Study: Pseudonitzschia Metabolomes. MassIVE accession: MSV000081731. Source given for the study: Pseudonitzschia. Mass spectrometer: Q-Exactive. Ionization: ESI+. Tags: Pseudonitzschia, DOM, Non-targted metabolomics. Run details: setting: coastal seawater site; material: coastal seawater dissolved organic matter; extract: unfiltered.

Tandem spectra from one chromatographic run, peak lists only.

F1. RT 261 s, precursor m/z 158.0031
top [60-100%]	125.0024
high [25-60%]	97.0076,106.9919
mid [5-25%]	78.9972
low [0-5%]	120.0236,130.0078,148.0184,158.0029

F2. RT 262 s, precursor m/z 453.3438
top [60-100%]	435.3336,453.3441
high [25-60%]	114.0915,209.1651,322.2490
mid [5-25%]	96.0809,113.1075,226.1918,227.1758,228.1597,340.2601
low [0-5%]	79.0546,86.0967,115.0753,208.1809,210.1493,321.2651,339.2759,341.2450,417.3242

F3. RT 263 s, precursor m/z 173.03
top [60-100%]	122.0193,150.0143
mid [5-25%]	99.0033,132.0037
low [0-5%]	97.0077,104.0086,145.0354,173.0305

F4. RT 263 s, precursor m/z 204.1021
top [60-100%]	130.0654,204.1022
mid [5-25%]	75.0444,160.0874
low [0-5%]	117.0385,125.0029,158.0601,173.0839,187.0866

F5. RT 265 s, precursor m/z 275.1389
top [60-100%]	242.1054,257.1287
high [25-60%]	228.0897,229.0980,275.1389
mid [5-25%]	212.1073,229.1340,239.1187
low [0-5%]	86.0964,93.0696,95.0490,109.0649,131.0858,138.0915,143.0854,159.1168,171.1174,172.0766,184.1123,187.1122,197.0835,200.0944,201.1023,210.9511,211.0877,213.0662,214.1259,215.1077,224.0952,227.0826,228.9627,240.1021,241.0975,243.0812,243.1127,247.0751

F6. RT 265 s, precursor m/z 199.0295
top [60-100%]	125.0026
high [25-60%]	106.9920,158.0031,176.0136
mid [5-25%]	97.0077
low [0-5%]	78.9972,130.0079,148.0186

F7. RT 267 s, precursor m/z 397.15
top [60-100%]	315.1229,333.1338,361.1285,361.1692,379.1391,379.1813
high [25-60%]	86.0966,95.0492,109.0648,173.0963,175.0754,185.0967,187.1119,189.0913,199.1119,201.0909,203.1075,215.1070,217.1231,227.1077,229.1228,231.1015,241.1232,245.1168,259.1331,269.1198,271.1329,273.1122,287.1275,289.1437,301.1076,315.1585,343.1185,351.1041,351.1441,397.1487

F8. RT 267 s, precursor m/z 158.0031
top [60-100%]	125.0025
high [25-60%]	97.0076,106.9919
mid [5-25%]	78.9972
low [0-5%]	120.0236,130.0078,148.0185,158.0029

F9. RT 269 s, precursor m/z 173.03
top [60-100%]	122.0193,150.0143
mid [5-25%]	99.0033,132.0036
low [0-5%]	97.0077,104.0086,145.0353,155.0009,173.0300

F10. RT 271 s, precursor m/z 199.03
top [60-100%]	125.0026
high [25-60%]	106.9920,158.0031,176.0135
mid [5-25%]	97.0077
low [0-5%]	78.9972,130.0080,148.0186

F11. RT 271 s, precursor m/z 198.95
top [60-100%]	125.0026
high [25-60%]	106.9921,158.0031,176.0136
mid [5-25%]	97.0077
low [0-5%]	78.9972,130.0080,148.0186,181.0864

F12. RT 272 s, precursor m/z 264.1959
top [60-100%]	222.9615,264.1960
high [25-60%]	119.0857,240.9719
mid [5-25%]	173.0059,178.9715,241.0770,241.1049,246.1121
low [0-5%]	81.0702,91.0542,97.0650,115.0755,117.0699,124.0757,133.1011,144.1020,175.1126,192.0026,194.9662,204.1027,218.0835,218.1196,218.1537,219.1137,223.0947,232.0968,235.9929,236.1287,246.0773,246.1492,246.1854,254.0038

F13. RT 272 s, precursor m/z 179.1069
top [60-100%]	133.1013,179.1062
high [25-60%]	105.0700,107.0857,119.0857,161.0964
mid [5-25%]	79.0545,81.0702,85.0650,91.0543,93.0700,95.0492,95.0857,109.0649,109.1012,111.0806,121.0650,133.0653,135.1170,136.0464,137.0965,151.1121,161.0604,161.1327
low [0-5%]	97.9916,116.0015,119.0496,121.1015,123.0805,123.1166,131.0852,135.0803,137.0600,138.0911,147.0551,151.0762

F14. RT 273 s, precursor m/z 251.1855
top [60-100%]	117.0912,222.9615
high [25-60%]	178.9714
mid [5-25%]	175.1329,194.9663,240.9718,251.1857
low [0-5%]	95.0491,99.0806,105.0701,107.0853,109.0649,115.0754,119.0857,120.0890,123.0805,131.0859,135.1015,145.1012,149.0964,153.0500,159.0807,159.1171,161.0969,163.1120,173.0968,177.0912,187.1125,191.0706,191.1067,193.1444,205.0859,205.1215,215.1077,233.1190,234.1136

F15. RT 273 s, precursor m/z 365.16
top [60-100%]	347.1519,365.1624
high [25-60%]	109.0648,157.1015,171.1171,213.1274,215.1065,241.1219,255.1388,259.1324,273.1120,283.1330,287.1290,301.1438,319.1183,319.1555,329.1388,333.1429,347.1132
mid [5-25%]	81.0701,145.1016,159.1172,161.0964,163.0758,173.0966,185.0967,185.1319,199.1118,213.0906,229.1229,231.1017,245.1170,255.1007,269.1177,273.1482,301.1088

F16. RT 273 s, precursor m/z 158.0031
top [60-100%]	125.0025
high [25-60%]	97.0076,106.9919
mid [5-25%]	78.9972
low [0-5%]	120.0236,130.0078,148.0185,158.0029

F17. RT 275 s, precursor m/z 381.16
top [60-100%]	271.1333,299.1280,317.1389,345.1343,363.1456
high [25-60%]	93.0701,105.0700,109.0648,119.0856,123.0808,145.1014,147.0806,157.1011,159.1175,161.0963,171.1175,173.0964,183.1171,187.1127,197.0961,199.1114,201.0914,211.1131,213.1269,215.1071,229.1228,243.1016,243.1381,255.1377,257.1173,273.1488,289.1439,303.1229,327.1232,335.1503,363.1055

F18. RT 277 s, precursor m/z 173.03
top [60-100%]	122.0193,150.0143
mid [5-25%]	99.0033,132.0037
low [0-5%]	97.0077,104.0085,145.0354,173.0302

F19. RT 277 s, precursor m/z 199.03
top [60-100%]	125.0026
high [25-60%]	106.9921,158.0031,176.0136
mid [5-25%]	97.0077
low [0-5%]	78.9973,130.0080,148.0187

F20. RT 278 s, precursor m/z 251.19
top [60-100%]	222.9615
high [25-60%]	117.0911,178.9714
mid [5-25%]	240.9718
low [0-5%]	81.0699,93.0700,95.0856,105.0703,107.0856,109.0650,119.0856,121.0649,121.1010,131.0857,133.1013,135.0807,145.1014,147.0804,149.0964,159.0807,159.1169,161.0964,163.1120,166.9716,173.0965,175.1331,177.0911,187.1121,191.0702,191.1063,194.9663,205.1221,215.1069,219.1150,233.1156,233.1520

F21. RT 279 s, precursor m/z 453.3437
top [60-100%]	453.3442
high [25-60%]	100.1122,209.1652,435.3335
mid [5-25%]	182.1542,210.1492,226.1918,336.2281
low [0-5%]	83.0857,100.0758,110.0601,111.0441,112.0757,117.1387,127.0867,128.0707,139.0867,140.0708,147.1173,192.1386,227.1759,228.1598,308.2690,309.2537,326.2803,335.2444,343.3079,417.3235

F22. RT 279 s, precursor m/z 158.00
top [60-100%]	125.0025
high [25-60%]	97.0076,106.9919
mid [5-25%]	78.9972
low [0-5%]	120.0236,130.0078,148.0185,158.0029

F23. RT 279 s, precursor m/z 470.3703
top [60-100%]	453.3442
mid [5-25%]	100.1122,209.1652,210.1493,226.1920,336.2289,435.3336
low [0-5%]	83.0856,86.0968,111.0441,128.0706,139.0867,182.1544,228.1593,326.2794,417.1538,447.3478

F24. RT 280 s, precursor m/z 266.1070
top [60-100%]	182.0497
high [25-60%]	266.1071
mid [5-25%]	231.0702,248.0966
low [0-5%]	133.1014,134.0462,165.0232,194.0496,200.0932,205.0545

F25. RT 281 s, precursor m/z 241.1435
top [60-100%]	125.0962,181.0862,205.1226,223.1331
high [25-60%]	99.0442,107.0857,121.1013,135.0806,139.0754,163.1120,167.0707,222.9615
mid [5-25%]	85.0287,93.0700,95.0492,97.0651,109.0649,109.1012,119.0855,121.0649,123.0806,123.1171,125.0599,135.1169,137.0966,145.1012,149.0598,149.0961,159.1173,163.0756,177.0916,181.1218,183.1016,195.1016,223.0986,241.1424

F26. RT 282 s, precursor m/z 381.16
top [60-100%]	271.1331,299.1279,317.1389,335.1478,345.1338,363.1458
high [25-60%]	93.0699,109.0651,147.0806,157.1015,159.1166,161.0967,169.0613,173.0963,175.1121,183.1170,187.1114,201.0912,215.1073,229.1231,243.1008,243.1379,253.1240,257.1184,257.1535,275.1276,281.1165,289.1071,289.1436,299.1643,303.1227,317.1021,317.1760,327.1596,345.1712,363.1047

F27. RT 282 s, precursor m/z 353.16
top [60-100%]	289.1438,317.1389,335.1502,353.1606
high [25-60%]	119.0859,145.1011,157.1013,161.0965,171.1167,173.0966,177.0911,187.1120,201.0912,201.1280,215.1079,219.1018,226.1476,229.1223,243.1007,243.1383,245.1170,261.1104,261.1491,271.1330,275.1287,289.1089,307.1175,335.1120
mid [5-25%]	95.0493,123.0807,133.1014,135.0804,143.0853,159.0810,203.1069,307.1554

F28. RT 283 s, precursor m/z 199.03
top [60-100%]	125.0026
high [25-60%]	106.9920,158.0031,176.0136
mid [5-25%]	97.0077,97.0649
low [0-5%]	78.9973,83.0857,93.0700,107.0856,109.0649,130.0080,141.0546,148.0187,153.0912,163.0756

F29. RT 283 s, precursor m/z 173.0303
top [60-100%]	122.0194,150.0144
mid [5-25%]	99.0034,132.0037
low [0-5%]	80.9927,97.0077,104.0086,145.0354,173.0302

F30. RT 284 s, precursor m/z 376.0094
top [60-100%]	181.0419
high [25-60%]	194.0498,376.0100
mid [5-25%]	86.0967,180.0341,183.1495,202.1083,206.0501,234.0811,248.0959,249.1045,335.1164
low [0-5%]	84.0810,93.0702,107.0857,120.0811,131.0861,133.1011,135.0543,135.0808,149.0965,150.0412,181.0864,182.0498,188.0710,211.1452,217.1357,229.1559,248.1651,277.1045,312.1609,335.1537,340.1210,358.1292,358.1697,358.2054

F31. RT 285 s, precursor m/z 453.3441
top [60-100%]	453.3443
high [25-60%]	100.1123,209.1653,435.3334
mid [5-25%]	182.1542,210.1493,226.1921,336.2281
low [0-5%]	83.0858,86.0965,93.0700,95.0491,111.0442,119.0853,120.0809,121.0651,128.0708,139.0868,140.0704,161.0962,163.0754,189.0909,213.0912,227.1756,228.1605,241.1228,326.2806,329.1384,343.1173,343.1567,371.1505,389.1218,389.1610,417.1551,435.1693,447.3505

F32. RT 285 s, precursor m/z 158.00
top [60-100%]	125.0025
high [25-60%]	97.0076,106.9919
mid [5-25%]	78.9972
low [0-5%]	120.0236,130.0078,148.0185,158.0029

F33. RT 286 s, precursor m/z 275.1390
top [60-100%]	257.1289
high [25-60%]	229.0983,242.1054,275.1390
mid [5-25%]	210.9509,212.1075,228.0894,229.1364
low [0-5%]	84.9601,86.0967,95.0857,105.0702,109.0651,119.0857,120.0810,133.1015,143.0859,145.1015,147.0806,159.1173,161.0967,169.1015,173.0966,179.1069,183.1173,187.1121,200.0939,207.1026,214.1249,215.1041,228.9617,230.1186,239.1194,240.1026,241.0975,247.1439

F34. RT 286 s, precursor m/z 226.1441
top [60-100%]	93.0701,121.1013,149.0964
high [25-60%]	90.0915,91.0544,99.0442,158.1542,166.1228,167.1069,184.9697,226.1435
mid [5-25%]	102.0915,109.1013,134.0963,137.0962,155.1070,156.1387,180.1381,181.1010,184.1333,208.1325
low [0-5%]	84.0811,95.0491,95.0857,105.0700,107.0856,138.0916,148.1121,152.0704,166.0503,166.0863,174.9857,180.1028,184.0972,194.1177,207.9855

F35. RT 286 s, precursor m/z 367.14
top [60-100%]	303.1228,367.1413
high [25-60%]	100.0758,109.0649,119.0856,166.0232,171.1174,173.0967,187.1114,189.0912,201.0921,203.1070,215.1071,229.1226,243.1010,243.1389,257.1171,257.1533,261.1122,275.1283,285.1123,285.1485,289.1089,303.1591,321.1343,331.1176,331.1545,349.1270,349.1700
mid [5-25%]	95.0493,107.0858,143.0859,157.1015,161.0966,213.1283,313.1436

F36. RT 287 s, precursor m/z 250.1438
top [60-100%]	138.0551,250.1440
high [25-60%]	206.1178
mid [5-25%]	218.1542,232.1333
low [0-5%]	83.0856,93.0699,95.0494,96.0446,109.0284,110.0601,118.0649,119.0858,122.0598,124.0760,145.1014,147.0443,147.0808,159.1174,161.0985,168.1383,176.1069,188.1068,190.0870,204.1009,204.1382,208.1334,208.9549,218.0815,218.1001,218.1187,224.9280,226.9220,227.0339,232.0966,232.1705

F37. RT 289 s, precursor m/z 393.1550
top [60-100%]	393.1545
high [25-60%]	283.1330,301.1440,311.1278,329.1389,347.1502,357.1342,375.1435
mid [5-25%]	86.0967,93.0701,107.0856,109.0649,119.0857,124.0759,135.0808,145.1016,157.1013,159.0808,171.1172,173.0966,175.0756,183.1172,187.1119,197.0964,197.1328,199.1114,213.1279,215.1074,225.1282,227.1075,241.1223,255.1386,265.1228,269.1179,311.1640,375.1841

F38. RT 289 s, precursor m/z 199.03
top [60-100%]	125.0026
high [25-60%]	106.9920,158.0031,176.0136
mid [5-25%]	97.0077
low [0-5%]	78.9972,130.0079,148.0186

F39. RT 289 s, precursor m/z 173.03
top [60-100%]	122.0193,150.0143
mid [5-25%]	99.0033,132.0036
low [0-5%]	97.0077,104.0084,145.0354,173.0302

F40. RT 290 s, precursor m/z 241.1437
top [60-100%]	181.0862
high [25-60%]	109.1013,135.0805,163.1119,167.0706,223.1331,241.1434
mid [5-25%]	83.0492,93.0701,95.0856,97.0650,99.0441,105.0698,107.0856,109.0650,111.0806,119.0855,121.0649,121.1013,123.0805,125.0599,125.0960,137.0962,139.0756,145.1014,149.0963,163.0755,177.0909,177.1275,181.1213,185.0815,195.1016,205.1228,218.0971,222.9612,223.0976
